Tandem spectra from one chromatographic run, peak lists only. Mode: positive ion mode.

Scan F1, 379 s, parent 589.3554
productMz 321.974 rel_int 10000; productMz 526.187 rel_int 3848; productMz 209.021 rel_int 2747; productMz 506.994 rel_int 2661; productMz 392.983 rel_int 2625; productMz 433.952 rel_int 2261; productMz 446.941 rel_int 1887; productMz 459.924 rel_int 1771; productMz 460.887 rel_int 1490; productMz 432.932 rel_int 1423.

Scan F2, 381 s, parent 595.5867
productMz 477.133 rel_int 10000; productMz 417.067 rel_int 5054; productMz 534.217 rel_int 3586; productMz 577.147 rel_int 2969; productMz 478.119 rel_int 2866; productMz 333.117 rel_int 2448; productMz 393.099 rel_int 2006; productMz 535.224 rel_int 1655; productMz 578.142 rel_int 1370; productMz 418.106 rel_int 1125.

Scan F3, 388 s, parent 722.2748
productMz 704.134 rel_int 10000; productMz 388.823 rel_int 6284; productMz 634.074 rel_int 4019; productMz 705.081 rel_int 3838; productMz 703.256 rel_int 3779; productMz 389.876 rel_int 3379; productMz 371.840 rel_int 3010; productMz 635.104 rel_int 2981; productMz 678.100 rel_int 2756; productMz 660.051 rel_int 2449.

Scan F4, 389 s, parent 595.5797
productMz 577.118 rel_int 10000; productMz 516.983 rel_int 3357; productMz 578.118 rel_int 2756; productMz 576.137 rel_int 2683; productMz 477.078 rel_int 2408; productMz 477.741 rel_int 2183; productMz 421.943 rel_int 2048; productMz 478.119 rel_int 1925; productMz 475.085 rel_int 1901; productMz 333.109 rel_int 1898.

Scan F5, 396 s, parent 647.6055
productMz 629.232 rel_int 10000; productMz 603.242 rel_int 5142; productMz 631.236 rel_int 4932; productMz 617.342 rel_int 3816; productMz 585.238 rel_int 3618; productMz 601.191 rel_int 3516; productMz 600.088 rel_int 3452; productMz 557.192 rel_int 3154; productMz 586.111 rel_int 2881; productMz 630.202 rel_int 2834.

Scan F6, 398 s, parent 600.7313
productMz 435.043 rel_int 10000; productMz 458.918 rel_int 6235; productMz 431.886 rel_int 5293; productMz 445.897 rel_int 4722; productMz 460.955 rel_int 4053; productMz 573.019 rel_int 3828; productMz 331.887 rel_int 3784; productMz 574.043 rel_int 3164; productMz 317.845 rel_int 2595; productMz 413.906 rel_int 2578.

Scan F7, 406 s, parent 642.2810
productMz 580.052 rel_int 10000; productMz 477.112 rel_int 6919; productMz 624.112 rel_int 4634; productMz 582.210 rel_int 3848; productMz 417.061 rel_int 3821; productMz 581.057 rel_int 3728; productMz 623.105 rel_int 2568; productMz 606.100 rel_int 2477; productMz 625.147 rel_int 2300; productMz 393.064 rel_int 1832.

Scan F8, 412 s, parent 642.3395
productMz 477.088 rel_int 10000; productMz 333.133 rel_int 3452; productMz 417.044 rel_int 3423; productMz 582.132 rel_int 3311; productMz 622.068 rel_int 2654; productMz 477.172 rel_int 2328; productMz 624.255 rel_int 2035; productMz 440.366 rel_int 1824; productMz 623.215 rel_int 1814; productMz 589.397 rel_int 1738.

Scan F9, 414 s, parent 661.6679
productMz 617.323 rel_int 10000; productMz 643.251 rel_int 6714; productMz 629.295 rel_int 5991; productMz 585.263 rel_int 4536; productMz 642.948 rel_int 4216; productMz 644.159 rel_int 4199; productMz 493.053 rel_int 3743; productMz 642.172 rel_int 3623; productMz 336.109 rel_int 2986; productMz 599.225 rel_int 2957.

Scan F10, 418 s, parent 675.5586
productMz 631.261 rel_int 10000; productMz 657.317 rel_int 7920; productMz 585.306 rel_int 2798; productMz 658.301 rel_int 2407; productMz 632.320 rel_int 2131; productMz 647.251 rel_int 1766; productMz 629.308 rel_int 1285; productMz 613.414 rel_int 1272; productMz 655.241 rel_int 1129; productMz 639.314 rel_int 1100.

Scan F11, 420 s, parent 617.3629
productMz 322.042 rel_int 10000; productMz 421.062 rel_int 5947; productMz 393.048 rel_int 2408; productMz 209.001 rel_int 2064; productMz 447.921 rel_int 1748; productMz 588.091 rel_int 1277; productMz 422.052 rel_int 1067; productMz 429.955 rel_int 1030; productMz 323.055 rel_int 980; productMz 475.040 rel_int 898.

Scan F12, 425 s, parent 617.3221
productMz 421.056 rel_int 10000; productMz 321.959 rel_int 7354; productMz 393.095 rel_int 2869; productMz 422.074 rel_int 2360; productMz 409.078 rel_int 2278; productMz 321.654 rel_int 1807; productMz 209.051 rel_int 1705; productMz 295.993 rel_int 1268; productMz 322.891 rel_int 1116; productMz 293.838 rel_int 966.

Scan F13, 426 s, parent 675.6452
productMz 631.338 rel_int 10000; productMz 657.310 rel_int 6128; productMz 632.256 rel_int 3037; productMz 585.298 rel_int 2102; productMz 658.244 rel_int 1444; productMz 629.311 rel_int 1339; productMz 613.288 rel_int 1113; productMz 630.324 rel_int 1003; productMz 647.328 rel_int 986; productMz 528.181 rel_int 891.

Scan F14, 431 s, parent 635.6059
productMz 617.307 rel_int 10000; productMz 618.310 rel_int 2153; productMz 421.068 rel_int 1158; productMz 574.147 rel_int 509; productMz 599.137 rel_int 488; productMz 322.011 rel_int 443; productMz 422.041 rel_int 267; productMz 615.238 rel_int 266; productMz 617.913 rel_int 207; productMz 392.481 rel_int 190.

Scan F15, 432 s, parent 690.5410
productMz 672.112 rel_int 10000; productMz 535.966 rel_int 4980; productMz 673.112 rel_int 3914; productMz 561.979 rel_int 3181; productMz 372.888 rel_int 2377; productMz 371.877 rel_int 1530; productMz 536.921 rel_int 1371; productMz 654.094 rel_int 963; productMz 563.034 rel_int 930; productMz 381.852 rel_int 916.

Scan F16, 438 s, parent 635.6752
productMz 617.255 rel_int 10000; productMz 618.317 rel_int 2930; productMz 616.152 rel_int 2328; productMz 421.028 rel_int 1929; productMz 615.127 rel_int 1373; productMz 321.804 rel_int 1104; productMz 573.115 rel_int 1039; productMz 500.013 rel_int 997; productMz 394.178 rel_int 984; productMz 576.154 rel_int 944.

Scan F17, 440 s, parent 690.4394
productMz 645.316 rel_int 10000; productMz 646.333 rel_int 2473; productMz 629.274 rel_int 1414; productMz 585.221 rel_int 1076; productMz 630.190 rel_int 923; productMz 639.226 rel_int 912; productMz 672.081 rel_int 889; productMz 586.391 rel_int 806; productMz 647.299 rel_int 782; productMz 613.355 rel_int 597.

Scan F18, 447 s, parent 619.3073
productMz 300.978 rel_int 10000; productMz 283.000 rel_int 6191; productMz 601.184 rel_int 2272; productMz 242.944 rel_int 1816; productMz 602.210 rel_int 1231; productMz 264.955 rel_int 1148; productMz 301.973 rel_int 934; productMz 240.912 rel_int 864; productMz 254.965 rel_int 855; productMz 224.939 rel_int 812.

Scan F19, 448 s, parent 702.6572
productMz 684.168 rel_int 10000; productMz 685.141 rel_int 5405; productMz 640.131 rel_int 2942; productMz 641.151 rel_int 1866; productMz 658.157 rel_int 1398; productMz 622.140 rel_int 1160; productMz 339.902 rel_int 912; productMz 632.132 rel_int 822; productMz 682.117 rel_int 682; productMz 666.090 rel_int 680.

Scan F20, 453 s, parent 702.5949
productMz 684.132 rel_int 10000; productMz 685.155 rel_int 4900; productMz 640.133 rel_int 2072; productMz 658.150 rel_int 1504; productMz 339.943 rel_int 1150; productMz 641.105 rel_int 1077; productMz 622.146 rel_int 884; productMz 682.163 rel_int 803; productMz 683.174 rel_int 718; productMz 666.162 rel_int 564.

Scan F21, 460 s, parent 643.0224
productMz 477.118 rel_int 10000; productMz 393.105 rel_int 4155; productMz 478.087 rel_int 2571; productMz 417.117 rel_int 1281; productMz 333.103 rel_int 1271; productMz 582.225 rel_int 837; productMz 394.104 rel_int 817; productMz 391.168 rel_int 513; productMz 433.129 rel_int 454; productMz 479.094 rel_int 445.

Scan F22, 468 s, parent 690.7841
productMz 672.127 rel_int 10000; productMz 673.105 rel_int 3535; productMz 372.895 rel_int 2637; productMz 654.123 rel_int 2556; productMz 674.114 rel_int 1394; productMz 371.904 rel_int 1252; productMz 373.874 rel_int 980; productMz 655.134 rel_int 838; productMz 602.133 rel_int 658; productMz 670.275 rel_int 529.

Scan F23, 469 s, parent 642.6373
productMz 477.096 rel_int 10000; productMz 393.042 rel_int 4988; productMz 478.127 rel_int 2632; productMz 333.074 rel_int 1874; productMz 417.027 rel_int 1758; productMz 394.075 rel_int 1193; productMz 482.065 rel_int 1024; productMz 623.191 rel_int 880; productMz 391.076 rel_int 807; productMz 375.027 rel_int 754.

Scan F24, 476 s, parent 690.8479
productMz 672.145 rel_int 10000; productMz 673.125 rel_int 3770; productMz 654.161 rel_int 2438; productMz 372.897 rel_int 2241; productMz 674.108 rel_int 973; productMz 602.074 rel_int 941; productMz 655.107 rel_int 880; productMz 371.896 rel_int 827; productMz 353.891 rel_int 628; productMz 670.146 rel_int 602.

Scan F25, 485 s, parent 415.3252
productMz 119.045 rel_int 10000; productMz 133.033 rel_int 2498; productMz 276.953 rel_int 2164; productMz 294.865 rel_int 1732; productMz 396.991 rel_int 1593; productMz 279.102 rel_int 1248; productMz 127.010 rel_int 1050; productMz 258.936 rel_int 919; productMz 116.959 rel_int 496; productMz 151.025 rel_int 471.

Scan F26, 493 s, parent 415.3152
productMz 119.044 rel_int 10000; productMz 294.900 rel_int 2474; productMz 133.065 rel_int 1827; productMz 396.986 rel_int 1426; productMz 276.960 rel_int 1360; productMz 120.048 rel_int 676; productMz 295.706 rel_int 660; productMz 377.015 rel_int 356; productMz 279.081 rel_int 349; productMz 150.989 rel_int 320.

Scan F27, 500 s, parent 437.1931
productMz 302.934 rel_int 10000; productMz 303.981 rel_int 1969; productMz 168.921 rel_int 1449; productMz 258.913 rel_int 679; productMz 406.910 rel_int 580; productMz 243.959 rel_int 428; productMz 391.053 rel_int 426; productMz 201.118 rel_int 365; productMz 286.896 rel_int 260; productMz 269.053 rel_int 258.

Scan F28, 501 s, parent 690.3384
productMz 672.121 rel_int 10000; productMz 654.103 rel_int 3218; productMz 673.125 rel_int 3213; productMz 372.895 rel_int 2109; productMz 371.820 rel_int 1543; productMz 670.036 rel_int 1316; productMz 655.132 rel_int 1271; productMz 602.129 rel_int 1021; productMz 652.185 rel_int 510; productMz 603.069 rel_int 445.

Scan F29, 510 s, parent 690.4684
productMz 549.084 rel_int 10000; productMz 672.154 rel_int 9243; productMz 654.102 rel_int 4639; productMz 673.124 rel_int 4265; productMz 550.034 rel_int 3760; productMz 551.078 rel_int 3711; productMz 667.120 rel_int 2433; productMz 670.354 rel_int 2140; productMz 671.211 rel_int 1990; productMz 644.158 rel_int 1588.

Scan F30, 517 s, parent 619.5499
productMz 601.237 rel_int 10000; productMz 603.103 rel_int 6992; productMz 602.125 rel_int 4463; productMz 599.126 rel_int 3145; productMz 335.025 rel_int 3103; productMz 425.929 rel_int 3030; productMz 413.960 rel_int 2512; productMz 470.430 rel_int 2502; productMz 335.989 rel_int 2499; productMz 432.941 rel_int 2478.

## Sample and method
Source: Fungi
Instrument: amaZon X
Preparation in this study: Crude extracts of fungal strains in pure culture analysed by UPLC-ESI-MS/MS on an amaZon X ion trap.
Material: crude extract of pure fungal culture
Setting: root endosphere isolate
Method: UPLC-ESI-MS/MS, amaZon X
Data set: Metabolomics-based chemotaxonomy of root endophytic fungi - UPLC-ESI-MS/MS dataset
